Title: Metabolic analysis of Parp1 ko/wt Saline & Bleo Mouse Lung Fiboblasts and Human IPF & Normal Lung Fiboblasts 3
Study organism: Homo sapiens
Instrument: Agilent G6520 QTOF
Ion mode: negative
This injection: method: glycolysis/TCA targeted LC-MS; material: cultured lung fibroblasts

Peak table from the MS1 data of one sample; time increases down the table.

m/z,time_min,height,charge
115.075,19.90,8.0e2,-
171.101,19.91,7.3e2,-
261.061,19.93,1.0e3,-
402.905,19.93,7.3e2,-
382.899,19.93,6.5e2,-
241.215,19.95,8.6e2,-
978.974,19.95,7.6e2,-
709.940,19.95,5.4e2,-
1032.017,19.95,5.2e2,-
478.881,19.96,8.8e2,-
483.978,19.96,8.1e2,-
227.201,19.96,7.6e2,-
1007.999,19.96,7.1e2,-
504.999,19.96,6.1e2,-
485.980,19.96,5.1e2,-
227.940,19.98,7.0e2,-
235.181,19.98,5.7e2,-
193.050,20.00,9.0e2,-
853.052,20.00,7.5e2,-
158.926,20.00,5.9e2,-
343.070,20.00,5.8e2,-
121.031,20.01,7.0e2,-
346.053,20.01,6.3e2,-
463.024,20.01,5.4e2,-
257.924,20.03,1.2e3,-
259.922,20.03,6.8e2,-
338.896,20.03,6.4e2,-
241.218,20.03,6.3e2,-
581.967,20.05,1.1e3,-
366.931,20.05,7.5e2,-
116.965,20.06,1.1e3,-
198.954,20.06,4.9e2,-
483.973,20.08,7.5e2,-
728.993,20.08,7.0e2,-
313.908,20.08,6.7e2,-
177.039,20.08,4.8e2,-
474.840,20.10,7.0e2,-
373.970,20.10,4.9e2,-
249.034,20.11,9.5e2,-
214.913,20.13,5.8e2,-
